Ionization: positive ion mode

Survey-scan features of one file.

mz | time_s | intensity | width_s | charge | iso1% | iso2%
130.979 | 63 | 7.1e0 | 3 | - | - | -
172.986 | 64 | 6.1e0 | 4 | - | - | -
531.063 | 65 | 1.4e1 | 5 | - | - | -
113.968 | 65 | 1.3e1 | 3 | - | - | -
543.131 | 65 | 2.3e1 | 7 | - | - | -
102.095 | 65 | 4.1e0 | 4 | - | - | -
147.079 | 66 | 2.4e1 | 8 | - | - | -
334.978 | 66 | 1.8e1 | 4 | - | - | -
393.993 | 66 | 1.7e1 | 6 | - | - | -
514.130 | 66 | 3.0e0 | 5 | - | - | -
129.016 | 67 | 6.8e0 | 5 | - | - | -
460.197 | 67 | 5.1e0 | 5 | - | - | -
157.015 | 67 | 3.3e1 | 8 | - | - | -
141.963 | 67 | 2.5e1 | 5 | - | - | -
395.005 | 67 | 1.2e1 | 5 | - | - | -
512.001 | 67 | 4.1e0 | 6 | - | - | -
143.034 | 68 | 1.0e1 | 3 | - | - | -
205.958 | 68 | 2.6e1 | 5 | - | - | -
148.063 | 69 | 2.7e1 | 9 | - | - | -
276.126 | 70 | 3.6e1 | 6 | - | - | -
152.060 | 70 | 7.1e0 | 6 | - | - | -
247.046 | 70 | 3.7e1 | 7 | - | - | -
115.042 | 70 | 1.2e1 | 9 | - | - | -
115.963 | 71 | 7.1e0 | 3 | - | - | -
314.975 | 71 | 5.4e0 | 4 | - | - | -
139.948 | 72 | 3.0e0 | 3 | - | - | -
128.957 | 72 | 3.0e1 | 4 | - | - | -
158.961 | 72 | 2.5e1 | 5 | - | - | -
363.016 | 72 | 5.1e0 | 4 | - | - | -
486.050 | 72 | 5.1e0 | 3 | - | - | -
387.912 | 72 | 3.0e0 | 2 | - | - | -
141.963 | 73 | 3.8e1 | 5 | - | - | -
260.984 | 73 | 7.1e0 | 3 | - | - | -
113.967 | 73 | 2.7e1 | 16 | - | - | -
158.967 | 73 | 2.7e1 | 8 | - | - | -
202.958 | 74 | 1.7e1 | 4 | - | - | -
145.049 | 74 | 5.1e0 | 4 | - | - | -
112.951 | 74 | 3.0e0 | 4 | - | - | -
467.944 | 75 | 2.0e0 | 6 | - | - | -
102.087 | 76 | 4.1e0 | 3 | - | - | -
301.966 | 76 | 3.0e0 | 3 | - | - | -
128.954 | 76 | 1.9e1 | 4 | - | - | -
229.986 | 76 | 5.1e0 | 3 | - | - | -
317.022 | 76 | 4.1e0 | 4 | - | - | -
189.045 | 77 | 1.3e1 | 6 | - | - | -
643.179 | 77 | 5.1e0 | 5 | - | - | -
337.103 | 77 | 4.4e0 | 5 | - | - | -
115.045 | 78 | 1.3e1 | 4 | - | - | -
273.982 | 78 | 1.3e1 | 4 | - | - | -
136.064 | 78 | 3.5e1 | 4 | - | - | -
241.978 | 78 | 1.1e1 | 6 | - | - | -
110.016 | 78 | 7.0e0 | 4 | - | - | -
338.117 | 78 | 4.1e0 | 4 | - | - | -
143.960 | 79 | 1.4e1 | 7 | - | - | -
124.048 | 79 | 1.6e1 | 4 | - | - | -
281.047 | 79 | 8.1e0 | 4 | - | - | -
149.957 | 79 | 3.0e0 | 3 | - | - | -
257.952 | 80 | 8.2e0 | 5 | - | - | -
113.026 | 81 | 2.0e1 | 5 | - | - | -
222.068 | 81 | 1.7e1 | 4 | - | - | -
148.063 | 81 | 1.1e1 | 6 | - | - | -
231.967 | 81 | 4.1e0 | 5 | - | - | -
261.062 | 81 | 1.4e1 | 3 | - | - | -
102.090 | 81 | 5.1e0 | 6 | - | - | -
205.956 | 81 | 4.1e0 | 3 | - | - | -
130.968 | 82 | 2.2e1 | 12 | - | - | -
143.040 | 82 | 2.1e1 | 3 | - | - | -
247.040 | 82 | 1.4e1 | 5 | - | - | -
358.940 | 82 | 6.1e0 | 4 | - | - | -
219.128 | 82 | 3.0e0 | 4 | - | - | -
433.019 | 82 | 3.0e0 | 4 | - | - | -
114.977 | 83 | 1.1e1 | 5 | - | - | -
207.054 | 83 | 4.1e0 | 5 | - | - | -
297.083 | 83 | 4.1e0 | 4 | - | - | -
500.912 | 83 | 2.0e0 | 4 | - | - | -
322.089 | 83 | 2.6e1 | 7 | - | - | -
277.045 | 83 | 1.8e1 | 4 | - | - | -
157.970 | 83 | 2.0e0 | 5 | - | - | -
158.966 | 84 | 3.1e1 | 8 | - | - | -
231.967 | 84 | 4.1e0 | 5 | - | - | -
105.113 | 84 | 3.0e0 | 4 | - | - | -
210.978 | 84 | 3.0e0 | 4 | - | - | -
112.968 | 85 | 4.1e0 | 5 | - | - | -
197.958 | 85 | 3.0e0 | 5 | - | - | -
245.117 | 85 | 2.0e0 | 5 | - | - | -
104.055 | 85 | 2.7e1 | 3 | - | - | -
351.948 | 86 | 5.1e0 | 5 | - | - | -
284.128 | 86 | 2.0e0 | 3 | - | - | -
453.968 | 86 | 6.1e0 | 6 | - | - | -
381.084 | 87 | 1.3e1 | 7 | - | - | -
290.133 | 87 | 4.1e0 | 4 | - | - | -
461.985 | 88 | 2.4e1 | 3 | - | - | -
320.146 | 88 | 1.2e1 | 4 | - | - | -
123.010 | 88 | 2.1e1 | 3 | - | - | -
455.008 | 88 | 1.4e1 | 3 | - | - | -
185.010 | 89 | 1.7e1 | 4 | - | - | -
445.984 | 89 | 1.2e1 | 4 | - | - | -
442.978 | 89 | 3.7e1 | 3 | - | - | -
684.926 | 89 | 8.1e0 | 5 | - | - | -
293.571 | 89 | 7.1e0 | 4 | - | - | -
158.014 | 89 | 6.5e0 | 5 | - | - | -
391.985 | 90 | 3.0e1 | 4 | - | - | -
193.040 | 90 | 2.9e1 | 3 | - | - | -
683.932 | 90 | 2.2e1 | 4 | - | - | -
875.951 | 90 | 1.6e1 | 2 | - | - | -
1066.927 | 90 | 5.1e0 | 3 | - | - | -
287.980 | 90 | 2.7e1 | 4 | - | - | -
643.172 | 90 | 1.3e1 | 4 | - | - | -
381.095 | 90 | 8.1e0 | 5 | - | - | -
263.964 | 91 | 2.5e1 | 4 | - | - | -
287.989 | 91 | 2.3e1 | 4 | - | - | -
201.959 | 91 | 3.5e1 | 4 | - | - | -
335.951 | 91 | 3.3e1 | 7 | - | - | -
229.161 | 91 | 3.1e1 | 4 | - | - | -
314.983 | 91 | 1.0e1 | 3 | - | - | -
145.049 | 92 | 3.0e0 | 6 | - | - | -
115.964 | 92 | 4.1e0 | 2 | - | - | -
128.950 | 93 | 1.3e1 | 4 | - | - | -
185.976 | 93 | 8.1e0 | 5 | - | - | -
130.014 | 93 | 5.4e0 | 5 | - | - | -
113.968 | 93 | 2.5e1 | 5 | - | - | -
149.056 | 94 | 3.0e0 | 5 | - | - | -
141.028 | 94 | 2.0e0 | 4 | - | - | -
130.052 | 95 | 3.7e1 | 4 | - | - | -
210.926 | 95 | 3.0e0 | 4 | - | - | -
128.958 | 95 | 2.2e1 | 5 | - | - | -
102.096 | 95 | 6.1e0 | 4 | - | - | -
159.968 | 95 | 3.0e0 | 3 | - | - | -
329.933 | 95 | 3.0e0 | 3 | - | - | -
113.964 | 96 | 2.4e1 | 14 | - | - | -
145.939 | 97 | 1.0e1 | 3 | - | - | -
130.970 | 97 | 2.4e1 | 4 | - | - | -
326.977 | 97 | 6.2e0 | 3 | - | - | -
154.968 | 97 | 5.1e0 | 5 | - | - | -
211.970 | 98 | 1.5e1 | 5 | - | - | -
204.975 | 98 | 3.0e0 | 3 | - | - | -
128.032 | 98 | 4.9e0 | 5 | - | - | -
139.003 | 99 | 2.0e1 | 8 | - | - | -
129.026 | 99 | 9.1e0 | 6 | - | - | -
121.069 | 100 | 1.3e1 | 8 | - | - | -
101.966 | 100 | 5.1e0 | 4 | - | - | -
128.954 | 101 | 3.2e1 | 15 | - | - | -
147.053 | 101 | 1.2e1 | 4 | - | - | -
160.109 | 101 | 7.2e0 | 3 | - | - | -
101.022 | 101 | 3.0e0 | 5 | - | - | -
360.997 | 102 | 3.0e0 | 4 | - | - | -
143.959 | 102 | 1.6e1 | 6 | - | - | -
245.007 | 102 | 4.1e0 | 7 | - | - | -
116.074 | 104 | 3.0e0 | 4 | - | - | -
131.976 | 105 | 2.0e0 | 4 | - | - | -
140.962 | 105 | 6.1e0 | 3 | - | - | -
186.960 | 106 | 1.1e1 | 5 | - | - | -
644.164 | 107 | 8.1e0 | 2 | - | - | -
117.935 | 107 | 7.1e0 | 4 | - | - | -
538.132 | 107 | 1.2e1 | 6 | - | - | -
297.087 | 107 | 7.1e0 | 4 | - | - | -
104.108 | 107 | 4.1e0 | 3 | - | - | -
102.088 | 108 | 5.1e0 | 3 | - | - | -
101.966 | 108 | 4.1e0 | 3 | - | - | -
514.135 | 108 | 2.6e1 | 3 | - | - | -
112.966 | 108 | 9.5e0 | 3 | - | - | -
313.583 | 108 | 9.1e0 | 4 | - | - | -
323.598 | 108 | 6.1e0 | 5 | - | - | -
139.024 | 108 | 6.0e0 | 4 | - | - | -
292.034 | 109 | 1.0e1 | 3 | - | - | -
158.007 | 110 | 7.1e0 | 4 | - | - | -
154.970 | 110 | 5.1e0 | 5 | - | - | -
229.156 | 111 | 3.6e1 | 5 | - | - | -
205.042 | 111 | 2.4e1 | 5 | - | - | -
666.089 | 112 | 3.4e1 | 4 | - | - | -
242.557 | 112 | 1.0e1 | 3 | - | - | -
219.053 | 112 | 1.0e1 | 6 | - | - | -
524.197 | 112 | 7.1e0 | 2 | - | - | -
145.969 | 112 | 6.1e0 | 3 | - | - | -
231.977 | 112 | 5.1e0 | 5 | - | - | -
144.961 | 112 | 3.0e0 | 4 | - | - | -
485.132 | 113 | 3.5e1 | 3 | - | - | -
119.051 | 113 | 3.5e1 | 4 | - | - | -
113.964 | 113 | 3.1e1 | 7 | - | - | -
275.570 | 113 | 2.5e1 | 3 | - | - | -
538.128 | 113 | 2.4e1 | 6 | - | - | -
292.994 | 113 | 6.1e0 | 3 | - | - | -
128.028 | 113 | 3.0e0 | 5 | - | - | -
189.961 | 113 | 3.5e1 | 3 | - | - | -
269.169 | 113 | 3.2e1 | 3 | - | - | -
409.094 | 113 | 1.8e1 | 3 | - | - | -
241.159 | 114 | 3.0e1 | 6 | - | - | -
217.958 | 114 | 3.0e1 | 4 | - | - | -
290.129 | 114 | 1.0e1 | 4 | - | - | -
141.029 | 114 | 3.0e0 | 3 | - | - | -
159.029 | 115 | 1.4e1 | 5 | - | - | -
158.005 | 115 | 6.1e0 | 3 | - | - | -
156.967 | 115 | 3.0e0 | 3 | - | - | -
384.204 | 115 | 5.1e0 | 4 | - | - | -
992.307 | 115 | 2.0e0 | 3 | - | - | -
170.046 | 116 | 2.7e1 | 2 | - | - | -
229.163 | 116 | 2.3e1 | 4 | - | - | -
145.055 | 116 | 3.0e0 | 3 | - | - | -
157.052 | 116 | 6.1e0 | 5 | - | - | -
113.034 | 116 | 5.4e0 | 4 | - | - | -
